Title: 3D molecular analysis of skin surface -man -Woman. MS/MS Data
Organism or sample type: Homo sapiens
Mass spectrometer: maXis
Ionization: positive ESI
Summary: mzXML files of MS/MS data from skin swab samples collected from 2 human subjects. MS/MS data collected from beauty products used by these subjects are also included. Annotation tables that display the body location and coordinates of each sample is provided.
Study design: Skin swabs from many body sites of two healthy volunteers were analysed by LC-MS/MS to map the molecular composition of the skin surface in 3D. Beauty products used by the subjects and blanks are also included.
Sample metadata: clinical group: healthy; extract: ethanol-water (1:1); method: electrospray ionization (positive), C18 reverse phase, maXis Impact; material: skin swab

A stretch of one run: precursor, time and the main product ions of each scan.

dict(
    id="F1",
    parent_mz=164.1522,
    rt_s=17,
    m_z=[103.0505, 106.0523, 112.0078, 120.0793, 121.0874, 129.0156, 131.0033, 138.0590, 140.0372, 162.1099],
    RelativeIntensity=[0.36, 0.41, 0.37, 0.89, 0.46, 0.35, 0.63, 0.33, 0.32, 1.00]
)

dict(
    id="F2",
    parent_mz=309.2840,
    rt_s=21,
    m_z=[125.9294, 130.0494, 132.1008, 142.1223, 160.1324, 161.1328, 162.1341, 165.0527, 219.0160, 237.0278],
    RelativeIntensity=[0.08, 0.13, 0.09, 0.12, 1.00, 0.20, 0.08, 0.08, 0.22, 0.12]
)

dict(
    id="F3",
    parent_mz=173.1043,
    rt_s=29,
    m_z=[111.0418, 116.0696, 130.9700, 140.0664, 142.0399, 156.9759, 158.0524, 161.0866, 164.0350, 170.9812],
    RelativeIntensity=[0.75, 0.69, 0.68, 0.81, 0.80, 0.83, 1.00, 0.75, 0.93, 0.76]
)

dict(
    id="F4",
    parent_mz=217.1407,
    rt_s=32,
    m_z=[99.9469, 149.1085, 188.0549, 195.9577, 198.1171, 202.7687, 215.0263, 215.0467, 215.0847, 215.1168],
    RelativeIntensity=[0.91, 0.87, 0.83, 0.83, 1.00, 0.76, 0.80, 0.81, 0.83, 0.80]
)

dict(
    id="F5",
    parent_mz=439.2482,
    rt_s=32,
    m_z=[157.0859, 206.1378, 223.0906, 228.1220, 273.9645, 311.0557, 337.0191, 338.1782, 382.3016, 437.4305],
    RelativeIntensity=[0.32, 0.36, 0.48, 1.00, 0.54, 0.35, 0.44, 0.34, 0.33, 0.33]
)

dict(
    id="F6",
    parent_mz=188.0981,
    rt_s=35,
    m_z=[115.0568, 116.0579, 118.0646, 143.0752, 143.1211, 144.0799, 145.9322, 146.0629, 152.0043, 156.0572],
    RelativeIntensity=[0.44, 0.39, 0.69, 0.64, 0.46, 0.64, 0.42, 1.00, 0.48, 0.48]
)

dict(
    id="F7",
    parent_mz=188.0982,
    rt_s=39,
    m_z=[83.8732, 116.0632, 117.0580, 118.0664, 119.9740, 140.9865, 143.0688, 144.0799, 146.0598, 147.0523],
    RelativeIntensity=[0.45, 0.55, 0.48, 0.66, 0.60, 0.45, 0.86, 0.47, 1.00, 0.45]
)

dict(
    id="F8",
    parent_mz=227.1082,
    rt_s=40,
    m_z=[105.9430, 116.0695, 143.9533, 162.9638, 165.8343, 167.0693, 181.0341, 183.1098, 186.9592, 225.1081],
    RelativeIntensity=[0.34, 0.39, 0.30, 0.33, 0.31, 0.34, 0.33, 0.32, 0.31, 1.00]
)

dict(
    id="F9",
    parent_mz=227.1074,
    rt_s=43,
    m_z=[83.1058, 109.1001, 139.9581, 167.0692, 183.1102, 183.9590, 185.0538, 189.0630, 209.1169, 225.1092],
    RelativeIntensity=[0.56, 0.47, 0.56, 0.67, 1.00, 0.53, 0.52, 0.57, 0.47, 0.52]
)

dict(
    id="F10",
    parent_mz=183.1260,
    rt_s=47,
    m_z=[99.0535, 103.0907, 116.1040, 119.0169, 140.0429, 141.9583, 145.0178, 147.1151, 147.9490, 181.0711],
    RelativeIntensity=[0.44, 0.50, 0.54, 0.62, 0.46, 1.00, 0.46, 0.48, 0.45, 0.87]
)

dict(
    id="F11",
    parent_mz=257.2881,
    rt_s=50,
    m_z=[106.0700, 143.1116, 147.0064, 193.1178, 199.1769, 209.0765, 216.1977, 239.1406, 255.1253, 255.2334],
    RelativeIntensity=[0.53, 0.42, 1.00, 0.74, 0.65, 0.67, 0.68, 0.58, 0.60, 0.82]
)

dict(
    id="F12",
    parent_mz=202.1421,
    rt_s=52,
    m_z=[115.0533, 116.0480, 117.0707, 144.0811, 145.8768, 146.0607, 155.0246, 157.0755, 179.1164, 188.0701],
    RelativeIntensity=[0.18, 0.20, 0.17, 0.38, 0.21, 0.17, 0.22, 0.19, 0.18, 1.00]
)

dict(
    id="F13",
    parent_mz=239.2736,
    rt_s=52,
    m_z=[131.0792, 155.0667, 179.0631, 183.0988, 195.0223, 196.0826, 198.9718, 211.1245, 237.0248, 237.2209],
    RelativeIntensity=[0.73, 0.61, 0.58, 0.67, 0.76, 0.64, 0.61, 1.00, 0.55, 0.53]
)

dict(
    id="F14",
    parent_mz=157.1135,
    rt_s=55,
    m_z=[103.9551, 117.0535, 141.0903],
    RelativeIntensity=[1.00, 0.95, 0.86]
)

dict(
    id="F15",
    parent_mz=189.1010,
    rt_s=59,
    m_z=[118.9668, 119.9478, 125.9829, 131.9717, 141.0408, 142.0589, 143.0728, 144.0801, 146.0615, 170.0586],
    RelativeIntensity=[0.51, 0.48, 0.42, 0.39, 0.43, 0.49, 0.60, 0.48, 1.00, 0.71]
)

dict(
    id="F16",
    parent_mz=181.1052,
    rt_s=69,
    m_z=[97.9710, 116.9610, 123.0428, 140.9627, 141.9639, 146.9966, 157.9697, 161.0612, 165.0866, 165.1275],
    RelativeIntensity=[0.90, 0.74, 1.00, 0.94, 0.67, 1.00, 0.92, 0.88, 0.80, 0.92]
)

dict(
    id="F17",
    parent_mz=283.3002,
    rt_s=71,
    m_z=[115.0725, 125.1065, 133.0896, 139.0459, 139.1117, 147.1125, 219.1160, 225.0711, 257.2433, 281.1362],
    RelativeIntensity=[0.43, 0.55, 0.41, 0.41, 0.56, 0.40, 0.44, 0.53, 0.45, 1.00]
)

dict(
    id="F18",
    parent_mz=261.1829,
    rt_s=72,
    m_z=[130.0491, 132.0980, 170.1258, 189.0216, 198.1108, 199.1149, 216.0599, 220.0890, 226.1500, 259.1080],
    RelativeIntensity=[0.36, 1.00, 0.36, 0.42, 0.66, 0.38, 0.40, 0.35, 0.42, 0.41]
)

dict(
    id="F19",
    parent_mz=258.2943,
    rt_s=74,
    m_z=[130.0491, 132.1108, 136.9489, 142.0516, 152.1047, 170.9706, 187.9561, 198.1193, 215.1892, 217.9509],
    RelativeIntensity=[0.86, 1.00, 0.88, 0.71, 0.71, 0.84, 0.96, 0.73, 0.88, 0.82]
)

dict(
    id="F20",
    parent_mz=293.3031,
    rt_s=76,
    m_z=[130.8787, 142.1234, 160.1334, 186.0944, 201.0289, 224.7933, 250.9746, 274.2205, 275.1110, 291.2274],
    RelativeIntensity=[0.42, 1.00, 0.82, 0.38, 0.42, 0.46, 0.48, 0.42, 0.40, 0.54]
)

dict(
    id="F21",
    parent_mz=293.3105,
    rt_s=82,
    m_z=[137.0279, 139.0386, 142.1226, 160.1337, 178.9297, 179.0761, 183.0965, 216.0217, 247.0146, 276.1119],
    RelativeIntensity=[0.59, 0.80, 0.57, 1.00, 0.53, 0.63, 0.58, 0.57, 0.69, 0.54]
)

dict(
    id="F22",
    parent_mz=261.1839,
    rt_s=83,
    m_z=[92.0952, 130.0480, 132.1024, 165.1604, 175.0246, 195.0107, 227.1623, 239.0476, 244.1270, 259.1376],
    RelativeIntensity=[0.21, 0.22, 1.00, 0.21, 0.22, 0.21, 0.22, 0.30, 0.24, 0.26]
)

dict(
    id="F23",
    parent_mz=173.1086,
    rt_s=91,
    m_z=[114.0880, 132.0009, 133.9651, 139.0102, 150.8550, 153.0530, 155.1008, 158.0041, 161.1010, 171.0663],
    RelativeIntensity=[0.64, 0.61, 0.81, 0.83, 0.86, 0.68, 0.63, 0.81, 1.00, 0.90]
)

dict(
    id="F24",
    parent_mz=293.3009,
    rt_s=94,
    m_z=[123.0445, 139.0377, 160.1341, 160.1653, 165.1243, 179.0704, 180.0718, 234.0765, 253.0906, 291.0927],
    RelativeIntensity=[0.42, 0.92, 0.54, 0.45, 0.35, 0.41, 0.50, 0.39, 0.43, 1.00]
)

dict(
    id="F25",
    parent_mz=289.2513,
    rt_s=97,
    m_z=[80.9480, 137.0251, 139.0361, 147.0430, 165.0578, 176.9277, 179.0650, 243.0546, 273.0674, 287.1417],
    RelativeIntensity=[0.77, 0.52, 1.00, 0.57, 0.64, 0.52, 0.66, 0.55, 0.52, 0.56]
)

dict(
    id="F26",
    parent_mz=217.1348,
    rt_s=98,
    m_z=[125.9844, 128.9863, 154.9866, 165.0040, 168.0549, 174.9926, 177.0811, 183.0278, 183.1032, 201.1112],
    RelativeIntensity=[0.52, 0.73, 0.56, 0.76, 0.84, 0.65, 0.58, 1.00, 0.63, 0.69]
)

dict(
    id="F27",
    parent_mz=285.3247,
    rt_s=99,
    m_z=[109.1037, 135.0569, 135.1216, 150.1420, 166.9706, 171.0296, 225.1208, 243.2321, 247.9969, 283.1634],
    RelativeIntensity=[0.96, 0.78, 1.00, 0.92, 0.88, 0.82, 1.00, 0.78, 0.78, 0.86]
)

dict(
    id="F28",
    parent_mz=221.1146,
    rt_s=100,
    m_z=[133.0890, 139.8890, 140.0044, 141.0896, 158.9585, 177.0018, 178.0093, 203.0706, 204.0473, 204.0729],
    RelativeIntensity=[0.62, 0.91, 0.60, 0.95, 0.64, 0.74, 0.71, 1.00, 0.59, 0.64]
)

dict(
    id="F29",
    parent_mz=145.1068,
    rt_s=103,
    m_z=[97.1057, 120.1107, 131.0012, 134.9898, 139.1204],
    RelativeIntensity=[1.00, 0.98, 0.70, 0.91, 0.93]
)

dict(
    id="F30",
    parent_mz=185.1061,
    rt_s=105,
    m_z=[86.1073, 97.9687, 127.0882, 140.9858, 141.9554, 143.0800, 146.0422, 165.0886, 182.9985, 183.1058],
    RelativeIntensity=[0.75, 0.72, 0.66, 0.68, 0.98, 1.00, 0.85, 0.66, 0.62, 0.68]
)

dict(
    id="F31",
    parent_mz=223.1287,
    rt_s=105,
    m_z=[122.0971, 133.0065, 133.0823, 151.0726, 165.0016, 165.0528, 170.0682, 187.0589, 195.8869, 207.2180],
    RelativeIntensity=[0.91, 0.91, 1.00, 0.59, 0.63, 0.52, 0.65, 0.61, 0.19, 0.83]
)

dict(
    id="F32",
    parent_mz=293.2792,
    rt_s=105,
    m_z=[120.0804, 121.0855, 123.0224, 123.0420, 139.0364, 148.0451, 160.1333, 186.0939, 234.0796, 254.0858],
    RelativeIntensity=[0.34, 0.39, 0.39, 0.32, 0.31, 0.30, 1.00, 0.40, 0.29, 0.33]
)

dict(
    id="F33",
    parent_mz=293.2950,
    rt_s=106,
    m_z=[113.0150, 120.0804, 123.0415, 139.0367, 142.1216, 160.1340, 166.0848, 203.2071, 203.9795, 291.0817],
    RelativeIntensity=[0.35, 0.39, 0.56, 0.95, 0.67, 1.00, 0.89, 0.41, 0.37, 0.89]
)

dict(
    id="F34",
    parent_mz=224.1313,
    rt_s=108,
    m_z=[81.0305, 120.9104, 121.0987, 139.9551, 146.0879, 163.0951, 167.1792, 182.9878, 189.1087, 208.0526],
    RelativeIntensity=[1.00, 0.66, 0.62, 0.66, 0.65, 0.74, 0.66, 0.63, 0.72, 0.78]
)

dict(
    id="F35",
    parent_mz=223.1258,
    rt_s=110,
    m_z=[123.0402, 168.0990, 170.1124, 180.1267, 184.9583, 195.0356, 199.0245, 218.0208, 219.0625, 221.1200],
    RelativeIntensity=[0.75, 0.64, 0.79, 0.93, 0.61, 1.00, 0.73, 0.75, 1.00, 0.71]
)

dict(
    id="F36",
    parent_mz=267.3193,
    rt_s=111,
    m_z=[97.1019, 158.0743, 209.0815, 223.0240, 228.9021, 239.0351, 250.1078, 250.9678, 265.0572, 265.0799],
    RelativeIntensity=[0.30, 0.37, 1.00, 0.41, 0.47, 0.48, 0.38, 0.36, 0.30, 0.44]
)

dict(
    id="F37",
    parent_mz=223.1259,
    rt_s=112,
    m_z=[126.9693, 131.0013, 134.0666, 141.9533, 143.1466, 146.0950, 176.0289, 181.0519, 184.9805, 189.2317],
    RelativeIntensity=[0.78, 0.82, 0.70, 0.63, 0.67, 0.73, 0.63, 0.91, 0.72, 1.00]
)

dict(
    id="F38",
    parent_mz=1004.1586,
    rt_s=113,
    m_z=[115.0358, 501.1491, 544.9651, 649.9130, 820.1713, 844.0519, 880.4150, 931.9240, 943.9922, 944.9948],
    RelativeIntensity=[0.40, 0.38, 0.41, 0.51, 0.38, 0.44, 0.49, 0.46, 1.00, 0.53]
)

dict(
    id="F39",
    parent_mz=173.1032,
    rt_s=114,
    m_z=[106.9938, 112.9556, 113.9646, 125.0971, 131.0035, 151.0187, 151.0750, 158.9611, 159.8757, 170.9725],
    RelativeIntensity=[0.57, 0.64, 0.78, 0.49, 0.93, 0.85, 1.00, 0.78, 0.54, 0.61]
)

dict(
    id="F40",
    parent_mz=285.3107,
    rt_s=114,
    m_z=[105.0635, 107.0844, 159.1342, 160.0896, 227.2339, 248.2510, 257.2614, 265.1444, 283.0624, 283.1535],
    RelativeIntensity=[0.37, 0.43, 0.43, 0.36, 0.54, 0.39, 0.39, 0.40, 0.39, 1.00]
)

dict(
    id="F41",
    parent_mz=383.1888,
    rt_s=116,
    m_z=[132.0648, 181.0866, 217.0754, 223.0931, 228.0747, 238.9641, 320.9909, 321.0373, 339.6524, 371.7846],
    RelativeIntensity=[0.34, 0.34, 0.37, 1.00, 0.31, 0.34, 0.45, 0.36, 0.53, 0.47]
)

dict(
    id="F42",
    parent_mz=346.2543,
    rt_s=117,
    m_z=[106.0368, 116.9800, 129.0973, 137.1303, 163.0723, 185.0830, 285.0013, 305.0776, 309.0601, 313.2515],
    RelativeIntensity=[0.53, 0.48, 0.50, 0.80, 0.47, 1.00, 0.50, 0.52, 0.50, 0.51]
)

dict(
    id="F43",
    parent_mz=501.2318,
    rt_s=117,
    m_z=[137.0582, 185.0814, 185.9287, 228.1173, 305.2344, 342.2181, 349.0070, 365.9187, 385.1497, 499.4320],
    RelativeIntensity=[0.66, 0.68, 0.64, 0.81, 0.85, 1.00, 0.89, 0.85, 0.70, 0.96]
)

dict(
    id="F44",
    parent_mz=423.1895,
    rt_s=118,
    m_z=[123.0463, 138.0712, 139.0373, 141.0593, 269.1197, 281.1778, 291.0807, 405.1695, 405.6704, 405.8909],
    RelativeIntensity=[0.35, 0.33, 0.50, 0.34, 0.35, 0.27, 1.00, 0.27, 0.44, 0.35]
)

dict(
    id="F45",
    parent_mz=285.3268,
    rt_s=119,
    m_z=[75.9743, 116.0735, 187.1654, 242.0942, 243.2289, 257.2510, 263.1331, 283.1190, 283.1542, 283.2572],
    RelativeIntensity=[0.46, 0.49, 0.49, 0.41, 0.53, 0.72, 0.51, 0.66, 1.00, 0.46]
)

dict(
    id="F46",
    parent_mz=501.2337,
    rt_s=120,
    m_z=[137.0602, 181.0894, 229.9691, 286.8754, 303.0299, 303.2759, 355.0813, 386.0985, 419.0414, 453.3327],
    RelativeIntensity=[0.72, 0.80, 0.66, 0.79, 1.00, 0.67, 0.85, 0.64, 0.72, 0.75]
)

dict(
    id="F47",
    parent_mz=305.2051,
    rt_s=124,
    m_z=[137.0574, 138.0623, 199.9663, 234.0708, 267.0504, 271.0492, 271.1114, 274.1081, 280.0242, 280.7173],
    RelativeIntensity=[1.00, 0.24, 0.16, 0.17, 0.17, 0.22, 0.17, 0.20, 0.17, 0.16]
)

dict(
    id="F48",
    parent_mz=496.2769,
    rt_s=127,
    m_z=[110.0787, 185.0825, 191.0758, 209.0848, 281.1012, 317.1252, 347.1104, 428.0887, 435.1171, 493.1596],
    RelativeIntensity=[0.39, 1.00, 0.43, 0.41, 0.69, 0.67, 0.48, 0.41, 0.43, 0.40]
)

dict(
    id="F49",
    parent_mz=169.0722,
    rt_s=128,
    m_z=[105.9732, 110.9742, 111.0068, 115.8890, 133.0868, 138.9797, 149.9642, 151.0432, 151.0736, 167.0647],
    RelativeIntensity=[0.51, 0.52, 1.00, 0.47, 0.52, 0.51, 0.61, 0.65, 0.76, 0.47]
)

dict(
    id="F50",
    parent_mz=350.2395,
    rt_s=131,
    m_z=[75.0094, 111.0413, 187.0862, 200.1238, 219.1712, 253.0655, 304.0842, 312.0163, 312.8253, 329.9053],
    RelativeIntensity=[0.70, 0.63, 0.67, 0.70, 0.83, 0.78, 1.00, 0.75, 0.94, 0.67]
)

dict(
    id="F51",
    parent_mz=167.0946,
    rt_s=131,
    m_z=[94.9568, 109.0331, 125.0593, 125.9846, 131.1016, 149.1149, 149.9704, 151.1167],
    RelativeIntensity=[0.52, 1.00, 0.83, 0.65, 0.82, 0.72, 0.97, 0.78]
)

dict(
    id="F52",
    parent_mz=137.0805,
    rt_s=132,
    m_z=[111.0456, 120.0803, 121.0875, 128.9841],
    RelativeIntensity=[1.00, 0.68, 0.81, 0.74]
)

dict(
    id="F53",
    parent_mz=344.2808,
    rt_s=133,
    m_z=[124.0510, 133.0843, 153.0526, 154.0611, 159.0465, 185.0795, 193.0645, 240.0638, 325.1009, 327.2012],
    RelativeIntensity=[0.16, 0.22, 0.27, 0.18, 0.15, 1.00, 0.15, 0.17, 0.16, 0.33]
)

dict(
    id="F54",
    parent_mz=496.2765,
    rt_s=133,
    m_z=[125.0615, 184.8040, 185.0823, 209.0772, 210.0753, 227.0860, 291.0840, 311.1077, 329.1213, 394.1052],
    RelativeIntensity=[0.23, 0.31, 1.00, 0.24, 0.22, 0.23, 0.27, 0.28, 0.28, 0.23]
)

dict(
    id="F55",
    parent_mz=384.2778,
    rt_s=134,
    m_z=[175.9524, 211.0630, 226.1194, 323.2234, 325.1081, 339.6563, 343.1679, 348.0812, 349.1476, 382.2137],
    RelativeIntensity=[0.69, 0.68, 0.78, 0.85, 0.88, 0.95, 0.88, 0.66, 0.68, 1.00]
)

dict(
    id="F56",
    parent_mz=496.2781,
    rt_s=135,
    m_z=[112.1386, 167.0710, 185.0799, 227.0840, 251.0906, 264.1014, 281.1011, 317.1316, 347.1393, 425.1662],
    RelativeIntensity=[0.29, 0.27, 1.00, 0.45, 0.38, 0.27, 0.61, 0.59, 0.28, 0.26]
)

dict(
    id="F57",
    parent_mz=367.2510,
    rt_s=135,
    m_z=[99.0411, 120.0781, 203.1360, 277.1506, 280.0105, 285.1456, 307.1176, 345.1689, 365.1339, 365.1836],
    RelativeIntensity=[0.57, 0.69, 0.61, 1.00, 0.63, 0.64, 0.56, 0.77, 0.66, 0.57]
)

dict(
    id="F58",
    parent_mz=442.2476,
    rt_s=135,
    m_z=[137.0603, 138.0592, 168.0650, 207.0633, 241.1380, 248.1006, 270.1453, 287.0406, 353.9273, 368.1712],
    RelativeIntensity=[0.86, 0.74, 0.86, 1.00, 0.74, 0.81, 0.81, 0.76, 0.76, 0.90]
)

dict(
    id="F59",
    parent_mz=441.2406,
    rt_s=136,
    m_z=[133.0617, 227.0963, 322.0476, 327.2001, 348.1372, 365.3361, 398.0900, 411.1033, 418.2519, 425.1995],
    RelativeIntensity=[0.65, 0.70, 0.80, 0.72, 0.98, 0.87, 0.87, 0.83, 0.94, 1.00]
)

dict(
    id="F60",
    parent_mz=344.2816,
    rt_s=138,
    m_z=[86.9756, 133.0834, 152.0478, 153.0540, 154.0644, 185.0790, 214.1163, 311.1312, 327.1971, 328.2009],
    RelativeIntensity=[0.25, 0.23, 0.23, 0.33, 0.22, 1.00, 0.23, 0.22, 0.61, 0.25]
)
